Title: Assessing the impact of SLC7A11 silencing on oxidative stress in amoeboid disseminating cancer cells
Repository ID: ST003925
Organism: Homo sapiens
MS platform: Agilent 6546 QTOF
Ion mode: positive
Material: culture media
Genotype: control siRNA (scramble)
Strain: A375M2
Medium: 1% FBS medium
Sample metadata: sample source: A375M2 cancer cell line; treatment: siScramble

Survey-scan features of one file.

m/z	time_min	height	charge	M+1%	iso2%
757.146	7.00	1.4e4	-	-	-
249.053	7.00	1.1e4	1	29	-
470.056	7.00	1.1e4	-	-	-
124.036	7.00	1.0e4	-	-	-
514.029	7.00	1.0e4	-	-	-
102.054	7.00	9.8e3	-	-	-
779.126	7.00	9.4e3	-	-	-
266.079	7.00	9.0e3	-	-	-
609.182	7.00	8.6e3	-	-	-
152.030	7.00	8.4e3	-	-	-
529.995	7.00	8.2e3	-	-	-
785.143	7.00	8.1e3	-	-	-
763.160	7.00	7.9e3	-	-	-
425.185	7.00	7.5e3	-	-	-
167.080	7.00	7.2e3	-	-	-
668.008	7.00	7.2e3	-	-	-
244.127	7.00	7.0e3	-	-	-
175.106	7.00	6.7e3	-	-	-
801.106	7.00	6.7e3	-	-	-
213.085	7.00	6.2e3	-	-	-
561.120	7.00	6.2e3	-	-	-
304.148	7.01	2.7e4	1	18	-
508.013	7.01	2.7e4	1	17	-
276.093	7.01	2.6e4	-	-	-
355.141	7.01	2.3e4	-	-	-
220.068	7.01	1.8e4	-	-	-
492.046	7.01	1.8e4	-	-	-
249.083	7.01	1.4e4	1	19	-
136.038	7.01	1.3e4	-	-	-
311.151	7.01	1.2e4	-	-	-
661.993	7.01	9.1e3	-	-	-
683.975	7.01	8.7e3	-	-	-
463.143	7.01	6.3e3	-	-	-
276.142	7.03	4.7e4	1	13	-
554.173	7.03	1.3e4	-	-	-
252.141	7.03	7.4e3	-	-	-
510.145	7.03	6.1e3	-	-	-
577.124	7.05	4.7e4	1	29	12
132.108	7.05	1.1e4	-	-	-
593.090	7.05	7.1e3	-	-	-
228.085	7.05	6.9e3	-	-	-
111.054	7.06	1.6e4	-	-	-
290.078	7.06	6.9e3	-	-	-
656.962	7.06	6.2e3	-	-	-
239.101	7.08	4.6e4	1	15	-
401.164	7.08	4.1e4	1	22	-
423.145	7.08	2.8e4	1	19	-
164.080	7.08	2.4e4	-	-	-
136.086	7.08	2.1e4	-	-	-
108.055	7.08	1.8e4	-	-	-
134.070	7.08	1.7e4	-	-	-
193.105	7.08	1.4e4	-	-	-
229.116	7.08	9.5e3	-	-	-
263.112	7.08	8.6e3	-	-	-
138.101	7.08	7.7e3	-	-	-
471.020	7.08	7.4e3	-	-	-
158.080	7.08	7.4e3	-	-	-
168.062	7.10	1.8e4	-	-	-
158.959	7.10	1.8e4	-	-	-
412.085	7.10	1.1e4	-	-	-
104.070	7.10	9.4e3	-	-	-
146.080	7.10	8.9e3	-	-	-
495.031	7.10	7.4e3	-	-	-
325.085	7.10	7.1e3	-	-	-
113.070	7.10	6.3e3	-	-	-
218.938	7.10	6.1e3	-	-	-
476.131	7.11	2.3e4	1	24	-
323.130	7.11	1.7e4	1	18	-
412.860	7.11	1.5e4	-	-	-
176.970	7.11	1.1e4	-	-	-
146.059	7.11	9.5e3	-	-	-
325.108	7.11	8.5e3	-	-	-
434.067	7.11	7.7e3	-	-	-
198.939	7.11	7.6e3	-	-	-
317.119	7.13	3.1e4	1	14	-
601.152	7.13	3.0e4	1	23	14
623.133	7.13	1.3e4	1	26	-
238.117	7.13	1.2e4	-	-	-
427.180	7.13	1.1e4	-	-	-
434.842	7.13	6.7e3	-	-	-
124.086	7.15	4.7e4	-	-	-
123.078	7.15	4.7e4	-	-	-
109.075	7.15	3.5e4	-	-	-
170.091	7.15	2.7e4	-	-	-
251.148	7.15	2.1e4	-	-	-
355.141	7.15	1.8e4	1	31	-
109.004	7.15	1.4e4	-	-	-
311.151	7.15	1.2e4	1	25	-
176.080	7.15	1.2e4	-	-	-
125.070	7.15	1.0e4	-	-	-
178.096	7.15	8.9e3	-	-	-
294.152	7.15	7.7e3	-	-	-
472.109	7.15	7.4e3	-	-	-
200.075	7.15	7.1e3	-	-	-
220.933	7.16	3.7e4	-	-	-
403.227	7.16	2.2e4	1	21	-
465.965	7.16	1.8e4	-	-	-
421.096	7.16	1.2e4	-	-	-
354.148	7.16	1.2e4	-	-	-
202.923	7.16	1.1e4	-	-	-
418.877	7.16	9.1e3	-	-	-
487.946	7.16	8.6e3	-	-	-
541.050	7.16	7.7e3	-	-	-
290.004	7.16	6.7e3	-	-	-
264.114	7.16	6.4e3	-	-	-
370.126	7.18	2.6e4	1	25	-
534.106	7.18	2.5e4	1	20	-
149.047	7.18	2.2e4	-	-	-
481.002	7.18	1.6e4	1	16	-
147.014	7.18	1.5e4	-	-	-
396.895	7.18	1.4e4	-	-	-
296.019	7.18	1.4e4	-	-	-
710.070	7.18	1.3e4	1	29	-
471.981	7.18	1.3e4	-	-	-
128.015	7.18	1.3e4	-	-	-
732.049	7.18	1.2e4	-	-	-
525.086	7.18	1.2e4	-	-	-
493.963	7.18	1.2e4	-	-	-
304.148	7.18	1.2e4	-	-	-
518.136	7.18	1.1e4	-	-	-
205.048	7.18	1.1e4	-	-	-
159.042	7.18	1.1e4	-	-	-
785.155	7.18	1.1e4	-	-	-
490.080	7.18	1.0e4	-	-	-
246.126	7.18	8.7e3	-	-	-
545.244	7.18	7.3e3	-	-	-
556.089	7.18	6.5e3	-	-	-
251.054	7.18	6.4e3	-	-	-
289.075	7.20	4.4e4	-	-	-
256.164	7.20	3.9e4	1	16	-
144.101	7.20	3.1e4	-	-	-
439.111	7.20	2.3e4	1	18	-
527.162	7.20	1.2e4	-	-	-
778.210	7.20	9.6e3	-	-	-
703.126	7.20	9.3e3	1	33	-
656.965	7.20	8.8e3	-	-	-
465.035	7.20	8.7e3	-	-	-
549.143	7.20	8.5e3	-	-	-
771.265	7.20	7.5e3	-	-	-
269.108	7.20	7.3e3	-	-	-
511.187	7.20	6.8e3	-	-	-
374.912	7.21	1.1e4	-	-	-
433.166	7.21	9.6e3	-	-	-
153.039	7.21	7.0e3	-	-	-
130.064	7.23	3.1e4	-	-	-
221.090	7.23	1.5e4	-	-	-
485.097	7.23	1.2e4	-	-	-
555.154	7.23	1.1e4	-	-	-
309.154	7.23	7.8e3	-	-	-
182.044	7.23	6.7e3	-	-	-
773.228	7.23	6.5e3	-	-	-
285.037	7.23	6.5e3	-	-	-
132.043	7.25	2.2e4	-	-	-
529.123	7.25	2.1e4	1	21	-
175.085	7.25	2.0e4	-	-	-
326.130	7.25	1.3e4	-	-	-
557.119	7.25	1.3e4	-	-	-
705.086	7.25	9.0e3	-	-	-
515.115	7.25	7.7e3	-	-	-
317.070	7.25	7.1e3	-	-	-
160.030	7.25	6.3e3	-	-	-
258.143	7.25	6.3e3	-	-	-
273.106	7.26	4.1e4	1	14	-
317.120	7.26	3.5e4	1	15	-
156.064	7.26	2.8e4	-	-	-
637.148	7.26	2.4e4	1	31	-
210.093	7.26	2.3e4	-	-	-
169.132	7.26	1.9e4	-	-	-
231.132	7.26	1.8e4	-	-	-
186.037	7.26	1.7e4	-	-	-
487.015	7.26	1.6e4	1	20	-
401.163	7.26	1.6e4	-	-	-
531.085	7.26	1.4e4	-	-	-
202.082	7.26	1.4e4	-	-	-
493.138	7.26	1.3e4	-	-	-
256.098	7.26	1.1e4	-	-	-
144.064	7.26	8.8e3	-	-	-
653.114	7.26	7.6e3	-	-	-
311.052	7.26	7.6e3	-	-	-
707.045	7.26	7.4e3	-	-	-
775.342	7.26	6.3e3	-	-	-
829.076	7.26	6.2e3	-	-	-
167.080	7.28	4.7e4	1	10	-
277.137	7.28	3.2e4	1	15	-
213.122	7.28	2.7e4	1	12	-
142.085	7.28	2.4e4	-	-	-
168.062	7.28	1.8e4	-	-	-
455.026	7.28	1.3e4	-	-	-
166.071	7.28	1.0e4	-	-	-
190.069	7.28	9.4e3	-	-	-
401.069	7.28	9.3e3	-	-	-
279.064	7.28	8.7e3	-	-	-
122.059	7.28	6.7e3	-	-	-
124.075	7.28	6.4e3	-	-	-
262.163	7.30	2.5e4	-	-	-
153.101	7.30	1.9e4	-	-	-
436.139	7.30	1.8e4	1	19	-
440.138	7.31	1.7e4	-	-	-
716.208	7.31	1.2e4	-	-	-
186.074	7.31	1.0e4	-	-	-
